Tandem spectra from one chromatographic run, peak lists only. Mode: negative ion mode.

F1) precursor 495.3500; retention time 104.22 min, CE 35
246.2111:3 247.1935:4 248.0588:5 249.1657:3 357.2476:33 358.2421:100 359.2382:66 457.2613:6 458.1911:3 459.2715:4 477.4214:9

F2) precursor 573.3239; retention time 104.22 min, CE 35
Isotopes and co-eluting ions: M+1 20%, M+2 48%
519.3936:88 520.4465:100 521.4372:56 539.1819:4

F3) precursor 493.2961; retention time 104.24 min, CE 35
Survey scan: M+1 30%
245.1237:4 247.2220:7 357.1918:100

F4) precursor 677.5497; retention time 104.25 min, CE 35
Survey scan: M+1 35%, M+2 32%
327.3730:28 349.0557:17 353.3815:34 409.4211:33 453.5288:51 563.6032:14 583.2177:19 603.4370:15 605.9853:68 616.6362:44 619.8305:22 620.6319:24 623.3847:27 625.3766:41 634.0852:13 635.6909:38 643.5904:100 644.5541:20 645.6534:13 659.3884:16 661.8282:63 662.4673:16

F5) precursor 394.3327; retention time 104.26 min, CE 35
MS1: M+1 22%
129.9883:100 376.3904:3

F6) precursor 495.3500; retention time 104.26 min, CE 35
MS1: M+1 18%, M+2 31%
245.0598:5 246.2227:3 248.2823:4 249.2429:3 356.2733:2 357.3087:34 358.2589:100 359.3207:62 431.0935:2 437.4316:3 449.4430:2 457.3059:14 458.3647:3 459.3797:5 476.4805:2 477.4939:11 478.4758:3 479.2548:3

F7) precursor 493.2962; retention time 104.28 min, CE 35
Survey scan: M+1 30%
245.2049:9 247.0683:14 357.1783:100 475.4985:2

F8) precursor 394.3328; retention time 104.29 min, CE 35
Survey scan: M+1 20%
130.0657:100 350.4064:20

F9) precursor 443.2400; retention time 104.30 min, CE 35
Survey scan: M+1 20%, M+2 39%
141.1015:6 142.8947:6 183.1812:7 211.2474:8 272.2047:7 287.0976:5 317.3861:5 335.2171:23 337.2051:10 343.4023:10 353.2630:48 355.2834:9 366.4484:11 383.4698:9 387.3607:100 392.2685:8 398.3642:28 399.4705:34 407.3512:74 415.0002:5 425.0508:31 425.7635:16

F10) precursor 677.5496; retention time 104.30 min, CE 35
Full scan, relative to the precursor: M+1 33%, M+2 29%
309.2092:15 333.1913:16 355.3126:16 407.6910:29 461.3964:19 549.8162:19 551.3146:31 559.6678:25 585.6303:17 589.6363:19 608.3920:22 616.4047:40 617.7203:74 625.5736:15 633.0357:22 633.7223:16 634.5837:38 635.5156:28 643.2625:82 643.8741:25 660.9443:100 661.7435:55

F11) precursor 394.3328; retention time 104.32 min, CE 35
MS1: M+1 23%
130.0676:100 350.4170:24

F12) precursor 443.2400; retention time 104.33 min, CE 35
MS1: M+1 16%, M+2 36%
151.1096:12 187.0824:16 229.1509:13 243.1328:7 245.0842:8 259.0573:17 283.2320:12 299.1572:10 300.3127:14 321.2841:16 325.1328:13 334.7592:31 353.2776:37 371.0766:13 374.8314:11 384.2316:35 387.3692:89 388.8132:48 399.3368:18 400.2494:8 407.3634:100 425.1916:54

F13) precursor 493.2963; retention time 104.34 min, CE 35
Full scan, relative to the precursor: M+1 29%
245.2172:18 246.2356:6 247.1346:20 248.1381:7 357.1902:100 358.1985:52 456.2083:5 458.2862:3 475.3128:3 476.3637:3

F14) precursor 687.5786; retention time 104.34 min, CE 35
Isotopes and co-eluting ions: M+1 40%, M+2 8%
433.1361:3 585.5292:2 627.4208:3 629.5312:3 641.7796:100 669.2659:2

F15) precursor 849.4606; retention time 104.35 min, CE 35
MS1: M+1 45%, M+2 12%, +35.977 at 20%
407.2598:6 465.3463:2 477.4030:11 519.4229:21 533.4865:3 585.4256:4 655.4983:79 656.4042:2 669.5667:8 712.2951:41 713.3884:100 714.2882:2 739.4782:3 805.5045:4 812.9206:2 830.8578:3 831.8981:5

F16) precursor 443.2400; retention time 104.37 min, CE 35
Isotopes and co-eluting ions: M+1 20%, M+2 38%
143.1033:6 178.8709:13 255.2704:8 262.1644:6 299.1940:17 317.3210:6 335.2725:10 353.1976:46 355.2493:16 371.2388:15 381.2080:9 387.3606:100 388.3322:18 390.4578:9 402.6585:5 405.3557:9 407.2765:51 409.4239:8 414.8666:6 424.7672:13 425.4277:30 427.6760:8

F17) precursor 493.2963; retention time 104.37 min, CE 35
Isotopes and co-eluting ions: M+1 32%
245.1996:13 246.2483:5 247.1625:18 248.1616:7 356.3500:4 357.2571:100 358.2344:76 456.3268:5 458.2711:3 475.4686:3 476.3896:3

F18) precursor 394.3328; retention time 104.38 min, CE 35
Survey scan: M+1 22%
129.9772:100 131.0267:17 350.4048:8 359.3103:3 377.2754:2

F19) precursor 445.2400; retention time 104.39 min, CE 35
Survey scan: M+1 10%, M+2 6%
153.0152:12 192.9344:16 249.1696:12 270.9600:20 297.3050:15 299.1597:17 337.2356:25 339.2255:24 345.0880:13 355.3009:40 357.2817:22 360.3116:13 368.1710:44 375.8042:13 381.2646:17 383.2390:33 389.4395:22 391.4766:16 400.3768:54 401.4619:100 409.4540:19 413.4232:38

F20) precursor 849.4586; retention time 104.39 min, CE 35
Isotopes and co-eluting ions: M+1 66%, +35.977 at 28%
357.2740:2 407.3610:9 465.4163:2 477.4547:8 519.3862:16 585.3516:3 655.4644:100 669.5997:8 712.3570:34 713.4774:93 814.0650:2 830.8441:3 831.7714:5

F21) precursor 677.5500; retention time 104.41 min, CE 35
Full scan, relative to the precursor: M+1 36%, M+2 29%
233.0658:19 247.1657:15 353.1429:25 437.1437:17 469.3274:14 501.3323:18 536.3290:21 545.2294:18 579.5963:25 591.3011:17 593.6808:21 601.7003:19 615.9395:66 619.4450:22 621.5340:19 631.5080:21 634.0189:52 635.7634:26 639.2095:30 641.4980:64 658.7574:52 659.4791:100

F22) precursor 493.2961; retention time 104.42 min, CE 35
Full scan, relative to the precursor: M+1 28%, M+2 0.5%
245.2362:7 247.1379:10 248.2245:4 357.2194:100 358.2422:62 456.2567:3 475.4419:2 476.3409:2

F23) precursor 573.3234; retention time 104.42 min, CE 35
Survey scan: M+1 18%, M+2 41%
519.4471:100 555.5026:3

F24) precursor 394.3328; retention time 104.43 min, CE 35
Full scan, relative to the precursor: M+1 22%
129.9642:100 131.0408:28 368.3958:3 377.1653:7

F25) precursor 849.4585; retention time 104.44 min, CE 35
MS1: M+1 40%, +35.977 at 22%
407.3162:5 477.4572:3 489.2988:3 491.3774:2 505.4778:2 519.3770:12 585.4073:3 603.3860:3 655.5218:100 669.4450:9 712.3610:27 713.4631:85 714.4975:2 739.6360:2 794.9999:3 811.0228:2 813.1045:2 830.7365:4

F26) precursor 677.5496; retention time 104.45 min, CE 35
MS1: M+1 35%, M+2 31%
358.9327:10 395.3015:18 429.4413:7 529.3948:15 556.6664:13 559.4766:12 568.2249:14 597.4596:9 599.4527:18 613.2088:18 615.7164:39 617.0623:12 619.5244:44 623.4942:16 625.4141:10 631.3533:9 633.0557:39 633.7907:37 641.2563:100 641.9429:27 649.8681:13 659.5824:91

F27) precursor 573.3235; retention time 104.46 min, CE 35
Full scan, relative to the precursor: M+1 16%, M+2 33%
519.4613:100

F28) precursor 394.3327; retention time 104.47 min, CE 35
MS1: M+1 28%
130.0061:100 131.0315:23 325.2947:4 327.2761:3 335.1412:2 350.3559:8 351.3485:21 359.2794:7 367.2526:3 377.3670:11

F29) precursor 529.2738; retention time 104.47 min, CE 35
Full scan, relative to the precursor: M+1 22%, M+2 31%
459.6782:2 466.4850:2 493.3711:100 511.5244:3

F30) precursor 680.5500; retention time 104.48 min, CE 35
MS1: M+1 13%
217.7906:17 327.3124:15 345.2247:20 357.3250:16 370.4565:21 414.0876:17 419.2521:22 508.4503:19 576.5168:33 578.6363:18 599.2165:59 604.1439:19 605.9508:19 612.2534:22 615.8760:16 620.3403:29 633.8867:23 635.3275:17 636.9241:69 644.5571:87 662.0046:100 662.8600:47

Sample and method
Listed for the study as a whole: food metagenome, blank sample
Instrument: LTQ-FT (Thermo Fisher Scientific)
Sample: food: Pork sausage Vienna; organism: food metagenome
Title: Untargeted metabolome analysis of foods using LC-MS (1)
